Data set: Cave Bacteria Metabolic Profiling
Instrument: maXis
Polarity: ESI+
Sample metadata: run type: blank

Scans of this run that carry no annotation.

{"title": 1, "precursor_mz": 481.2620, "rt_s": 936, "mz": [481.2611, 254.0987, 172.0935, 320.9181, 266.1540, 358.8885, 148.0512, 186.1194, 255.9415, 479.5002], "intensity": [100, 13, 13, 9, 9, 9, 8, 8, 8, 8]}

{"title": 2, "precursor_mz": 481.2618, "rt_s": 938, "mz": [481.2604, 286.9899, 197.9797, 144.1112, 219.1059, 293.8787, 187.9326, 133.1049, 167.9244, 288.9362], "intensity": [100, 10, 9, 9, 9, 8, 8, 8, 8, 7]}

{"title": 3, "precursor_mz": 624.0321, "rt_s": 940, "mz": [622.0306, 540.0067, 558.0157, 477.9887], "intensity": [100, 14, 6, 4]}

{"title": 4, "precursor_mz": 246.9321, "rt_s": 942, "mz": [153.8946, 168.9184, 186.9285, 171.9051, 155.8914, 170.9151, 188.9259, 142.9507, 173.9043, 169.9212], "intensity": [100, 81, 37, 32, 27, 22, 19, 16, 15, 14]}

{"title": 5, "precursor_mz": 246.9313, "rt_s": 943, "mz": [153.8945, 168.9189, 186.9280, 171.9074, 155.8925, 170.9147, 188.9258, 169.9159, 166.9214, 173.9035], "intensity": [100, 90, 61, 48, 43, 36, 26, 16, 16, 15]}

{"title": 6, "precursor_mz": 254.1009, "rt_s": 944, "mz": [134.9570, 178.9461, 176.9120, 161.8876, 178.9088, 152.9659, 163.8868, 172.0959, 132.9421, 179.9011], "intensity": [100, 28, 26, 22, 19, 17, 17, 15, 15, 14]}

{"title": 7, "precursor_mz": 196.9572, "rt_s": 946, "mz": [134.9569, 109.9620, 152.9655, 171.9668, 113.9424, 113.9622, 119.9340, 137.9994, 153.9474, 147.0299], "intensity": [100, 24, 21, 20, 16, 15, 15, 14, 14, 12]}

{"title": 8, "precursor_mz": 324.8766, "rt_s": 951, "mz": [134.9572, 188.8752, 206.8869, 190.8735, 172.8611, 224.9038, 170.8703, 254.8858, 186.9312, 226.8926], "intensity": [100, 37, 23, 23, 21, 18, 17, 16, 15, 15]}

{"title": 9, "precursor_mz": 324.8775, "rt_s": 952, "mz": [134.9560, 178.9462, 186.9282, 226.8918, 224.8955, 168.9168, 196.9548, 153.8956, 246.9304, 188.8768], "intensity": [100, 32, 30, 28, 26, 22, 20, 19, 18, 18]}

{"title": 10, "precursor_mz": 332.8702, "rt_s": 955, "mz": [134.9573, 178.9474, 176.9127, 178.9096, 196.9583, 144.9465, 176.9392, 168.9661, 135.9581, 208.8716], "intensity": [100, 62, 59, 42, 41, 33, 33, 21, 20, 20]}

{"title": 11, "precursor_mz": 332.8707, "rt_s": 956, "mz": [134.9571, 176.9121, 178.9081, 178.9478, 194.9231, 196.9563, 172.0961, 182.8686, 133.9583, 162.8654], "intensity": [100, 43, 36, 35, 25, 24, 23, 19, 18, 17]}

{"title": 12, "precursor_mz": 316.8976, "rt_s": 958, "mz": [162.9750, 180.9843, 198.9963, 240.9865, 146.9406, 118.9452, 100.9345, 176.8995, 134.9590, 214.8605], "intensity": [100, 43, 17, 15, 14, 14, 12, 12, 12, 11]}

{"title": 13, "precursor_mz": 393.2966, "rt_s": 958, "mz": [238.8839, 194.8937, 178.9453, 134.9566, 274.9051, 256.8945, 212.9033, 230.9149, 162.9732, 186.9285], "intensity": [100, 92, 66, 63, 57, 56, 55, 37, 36, 34]}

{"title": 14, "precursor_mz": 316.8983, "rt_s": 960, "mz": [162.9748, 180.9857, 198.9962, 240.9862, 212.9036, 118.9425, 176.9075, 134.9562, 147.9509, 214.9168], "intensity": [100, 46, 16, 11, 9, 7, 7, 6, 6, 5]}

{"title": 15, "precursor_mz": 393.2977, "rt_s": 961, "mz": [256.8940, 134.9559, 238.8844, 274.9075, 212.9062, 194.8952, 230.9167, 162.9749, 178.9462, 180.9853], "intensity": [100, 95, 79, 68, 67, 59, 44, 35, 32, 31]}

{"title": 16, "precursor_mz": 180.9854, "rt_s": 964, "mz": [97.9694, 134.9571, 100.9321, 113.9666, 101.9233, 141.9593, 101.0038, 98.8982, 119.9336, 158.9555], "intensity": [100, 25, 21, 18, 17, 17, 17, 16, 15, 14]}

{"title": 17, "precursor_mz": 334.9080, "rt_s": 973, "mz": [134.9573, 178.9465, 179.9664, 178.9060, 101.9500, 197.9758, 176.9125, 165.8834, 196.9178, 257.9732], "intensity": [100, 44, 39, 36, 35, 33, 29, 27, 23, 23]}

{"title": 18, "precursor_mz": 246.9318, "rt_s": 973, "mz": [153.8941, 168.9175, 155.8913, 186.9296, 171.9040, 170.9142, 187.0001, 173.9015, 162.9737, 188.9253], "intensity": [100, 72, 40, 39, 36, 20, 19, 16, 15, 14]}

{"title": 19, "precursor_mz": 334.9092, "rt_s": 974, "mz": [134.9565, 178.9484, 197.9735, 180.9065, 179.9667, 178.9090, 176.9113, 101.9514, 150.9525, 196.9215], "intensity": [100, 58, 55, 34, 34, 28, 25, 25, 25, 20]}

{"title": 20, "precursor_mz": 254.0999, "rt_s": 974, "mz": [134.9567, 152.9677, 176.9116, 150.9525, 178.9463, 161.8883, 133.9609, 178.9100, 170.9152, 196.9592], "intensity": [100, 17, 13, 13, 12, 11, 11, 10, 9, 8]}

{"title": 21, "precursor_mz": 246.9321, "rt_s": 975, "mz": [153.8944, 168.9185, 170.9149, 186.9274, 171.9050, 155.8917, 188.9252, 90.9036, 168.9916, 162.9713], "intensity": [100, 77, 60, 60, 42, 27, 24, 21, 18, 18]}

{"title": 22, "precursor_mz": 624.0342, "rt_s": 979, "mz": [622.0294, 540.0064, 477.9897, 558.0162, 393.9700, 624.0294], "intensity": [100, 16, 6, 5, 5, 5]}

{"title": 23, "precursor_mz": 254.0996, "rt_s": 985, "mz": [134.9568, 152.9677, 178.9464, 172.0948, 132.9607, 178.9078, 150.9525, 133.9623, 196.9563, 176.9484], "intensity": [100, 15, 13, 11, 9, 8, 8, 7, 7, 6]}

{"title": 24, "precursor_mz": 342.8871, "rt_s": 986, "mz": [142.9509, 186.9402, 188.9167, 160.9758, 188.9327, 144.9474, 158.9545, 160.0088, 196.1434, 298.8897], "intensity": [100, 52, 24, 23, 22, 21, 21, 17, 17, 17]}

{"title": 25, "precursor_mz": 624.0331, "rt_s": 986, "mz": [622.0281, 540.0060, 477.9892, 558.0165], "intensity": [100, 12, 5, 5]}

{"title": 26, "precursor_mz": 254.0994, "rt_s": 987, "mz": [134.9570, 132.9622, 178.9473, 150.9511, 196.9574, 178.9097, 152.9672, 119.9343, 150.9731, 102.9324], "intensity": [100, 23, 19, 16, 14, 9, 9, 7, 7, 6]}

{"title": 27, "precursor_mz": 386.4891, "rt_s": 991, "mz": [136.9747, 230.8913, 248.9007, 156.8888, 174.9021, 162.9760, 192.9111, 180.9837, 266.9175, 188.9639], "intensity": [100, 73, 41, 38, 34, 34, 26, 23, 21, 20]}

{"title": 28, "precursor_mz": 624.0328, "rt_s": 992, "mz": [622.0294, 540.0057, 558.0159, 477.9889], "intensity": [100, 15, 6, 5]}

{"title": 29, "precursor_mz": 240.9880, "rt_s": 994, "mz": [162.9736, 180.9860, 134.9776, 164.9777, 150.9545, 116.9671, 171.1154, 113.0621, 47.0293, 186.1138], "intensity": [100, 77, 20, 17, 14, 12, 11, 10, 10, 10]}

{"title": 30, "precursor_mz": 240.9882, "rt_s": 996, "mz": [180.9866, 162.9745, 134.9805, 163.9784, 134.9577, 164.9699, 181.9880, 103.9514, 150.9544, 184.9226], "intensity": [100, 91, 32, 20, 15, 15, 12, 12, 11, 10]}

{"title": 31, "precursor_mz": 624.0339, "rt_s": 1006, "mz": [622.0286, 540.0055, 477.9885, 558.0172, 455.9850, 393.9711, 475.9934], "intensity": [100, 17, 6, 5, 5, 5, 4]}

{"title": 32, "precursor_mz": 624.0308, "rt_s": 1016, "mz": [622.0293, 540.0048, 477.9884, 558.0169, 475.9922], "intensity": [100, 14, 6, 5, 4]}

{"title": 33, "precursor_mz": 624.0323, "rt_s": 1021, "mz": [622.0294, 540.0060, 477.9885, 558.0191], "intensity": [100, 12, 6, 5]}

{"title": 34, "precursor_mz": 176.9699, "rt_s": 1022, "mz": [116.0060, 101.0042, 107.0016, 137.0037, 159.0073, 134.9846, 118.0059, 108.9997, 126.0079, 100.9437], "intensity": [100, 41, 20, 15, 11, 11, 10, 10, 9, 9]}

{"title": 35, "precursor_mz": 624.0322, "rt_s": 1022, "mz": [622.0297, 540.0050, 477.9895, 558.0153, 393.9723, 475.9935], "intensity": [100, 16, 7, 6, 5, 5]}

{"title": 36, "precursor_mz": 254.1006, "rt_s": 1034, "mz": [134.9575, 150.9502, 133.9593, 132.9602, 178.9480, 119.9334, 196.9550, 176.9128, 185.9323, 172.0972], "intensity": [100, 26, 13, 12, 11, 10, 10, 7, 7, 7]}

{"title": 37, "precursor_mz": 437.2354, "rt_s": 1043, "mz": [437.2354, 152.9456, 172.0996, 413.9728, 201.0765, 208.1334, 204.8912, 180.9851, 171.9484, 248.9803], "intensity": [100, 11, 7, 6, 5, 5, 5, 4, 4, 4]}

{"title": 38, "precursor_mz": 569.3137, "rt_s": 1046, "mz": [569.3146, 371.3309, 269.7657, 374.9402, 432.9766, 323.9591, 367.4189, 290.7160, 290.9296, 169.9836], "intensity": [100, 2, 2, 2, 2, 2, 2, 2, 2, 2]}

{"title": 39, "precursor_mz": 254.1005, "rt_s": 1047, "mz": [134.9568, 176.9094, 172.1016, 161.8873, 181.8933, 163.8882, 150.9495, 152.9678, 101.9233, 172.9876], "intensity": [100, 25, 23, 20, 17, 16, 15, 15, 13, 12]}

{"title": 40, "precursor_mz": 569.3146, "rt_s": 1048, "mz": [569.3126, 165.0902, 292.0836, 414.4305, 245.1345, 382.8607, 492.2328, 130.0473, 327.8276, 292.1142], "intensity": [100, 10, 10, 9, 9, 8, 8, 8, 8, 8]}

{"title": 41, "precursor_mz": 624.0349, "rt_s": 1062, "mz": [622.0287, 540.0065, 477.9893, 558.0194], "intensity": [100, 12, 6, 5]}

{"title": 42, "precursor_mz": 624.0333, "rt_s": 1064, "mz": [622.0294, 540.0051, 477.9892], "intensity": [100, 16, 5]}

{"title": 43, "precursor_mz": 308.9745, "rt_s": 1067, "mz": [152.9457, 170.9553, 188.9631, 154.9422, 250.9707, 168.1124, 156.8922, 147.9689, 116.9717, 234.0462], "intensity": [100, 47, 28, 23, 15, 11, 11, 11, 10, 9]}

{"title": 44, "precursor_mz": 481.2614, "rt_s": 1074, "mz": [481.2625, 200.0210, 198.0775, 178.9066, 437.0477, 197.9069, 209.0636, 307.0725, 253.0860, 255.0771], "intensity": [100, 11, 10, 10, 9, 9, 9, 9, 9, 9]}

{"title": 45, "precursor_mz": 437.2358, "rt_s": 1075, "mz": [437.2365, 170.9599, 152.9461, 367.7922, 105.0589, 232.9557, 319.1257, 159.0925, 208.0904, 162.9752], "intensity": [100, 33, 17, 14, 13, 13, 13, 12, 12, 12]}

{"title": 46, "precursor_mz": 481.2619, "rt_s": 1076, "mz": [481.2623, 359.2348, 237.1216, 379.7629, 361.0946, 144.9451, 287.1244, 297.1124, 289.9843, 145.1271], "intensity": [100, 18, 13, 13, 13, 12, 12, 12, 12, 11]}

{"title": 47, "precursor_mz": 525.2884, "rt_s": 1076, "mz": [525.2864, 162.9745, 247.0396, 305.9172, 500.8208, 304.8404, 338.2161, 478.9778, 175.0274, 200.1306], "intensity": [100, 16, 11, 11, 10, 10, 10, 10, 10, 10]}

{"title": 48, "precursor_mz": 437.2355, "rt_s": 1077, "mz": [437.2354, 152.9482, 293.1103, 110.0723, 230.9214, 161.1374, 142.0036, 240.0907, 158.0912, 326.1523], "intensity": [100, 18, 13, 13, 13, 12, 12, 12, 11, 11]}

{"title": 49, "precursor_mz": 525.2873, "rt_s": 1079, "mz": [525.2870, 230.9606, 477.2130, 232.9557, 140.9997, 160.0139, 158.0870, 252.1426, 303.8728, 162.9211], "intensity": [100, 19, 13, 13, 11, 10, 10, 10, 10, 10]}

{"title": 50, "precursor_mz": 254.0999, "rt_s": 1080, "mz": [134.9581, 179.8988, 163.8869, 176.9129, 161.8879, 172.0976, 136.9342, 194.9225, 98.8970, 178.9451], "intensity": [100, 48, 48, 38, 35, 34, 30, 30, 29, 26]}

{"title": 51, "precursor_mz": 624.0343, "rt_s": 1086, "mz": [622.0286, 540.0051, 477.9897], "intensity": [100, 14, 5]}

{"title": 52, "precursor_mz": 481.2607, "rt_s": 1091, "mz": [481.2621, 134.9550, 172.0960, 301.1554, 186.1166, 221.0644, 403.1371, 303.2044, 232.0192, 283.0666], "intensity": [100, 13, 11, 11, 9, 9, 9, 9, 8, 8]}

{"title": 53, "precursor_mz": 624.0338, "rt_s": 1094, "mz": [622.0303, 540.0068, 558.0142, 477.9881], "intensity": [100, 12, 7, 6]}

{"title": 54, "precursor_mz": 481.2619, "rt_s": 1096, "mz": [481.2624, 254.0965, 172.0986, 337.1936, 255.1053, 194.0779, 345.1904, 477.8608, 479.2436, 207.1082], "intensity": [100, 14, 14, 13, 12, 11, 10, 10, 10, 10]}

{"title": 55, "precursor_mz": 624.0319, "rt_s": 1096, "mz": [622.0301, 540.0066, 477.9886, 558.0157, 393.9711], "intensity": [100, 13, 9, 5, 5]}

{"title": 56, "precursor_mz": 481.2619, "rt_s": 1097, "mz": [481.2609, 254.1016, 95.0877, 349.9002, 179.1168, 216.9144, 144.9308, 371.1509, 135.1214, 415.2360], "intensity": [100, 17, 10, 10, 9, 9, 8, 8, 8, 8]}

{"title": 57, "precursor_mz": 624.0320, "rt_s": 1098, "mz": [622.0297, 540.0059, 477.9897, 393.9730, 413.9739, 558.0173], "intensity": [100, 13, 7, 4, 4, 4]}

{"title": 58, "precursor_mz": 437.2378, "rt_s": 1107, "mz": [437.2358, 191.0272, 337.1205, 312.2039, 317.2148, 133.0911, 215.0147, 157.0308, 335.2035, 384.1102], "intensity": [100, 12, 12, 11, 11, 11, 11, 10, 10, 10]}

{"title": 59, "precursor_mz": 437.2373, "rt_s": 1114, "mz": [437.2367, 282.8895, 128.9592, 147.1142, 331.1831, 194.1083, 331.1506, 299.8082, 135.0844, 264.8681], "intensity": [100, 14, 12, 11, 11, 11, 11, 11, 10, 10]}

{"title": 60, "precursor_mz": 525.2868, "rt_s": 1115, "mz": [525.2883, 301.1411, 523.5948, 522.5952, 249.1129, 482.3466, 227.0533, 311.1195, 399.3705, 291.9273], "intensity": [100, 36, 20, 18, 14, 11, 8, 7, 7, 7]}
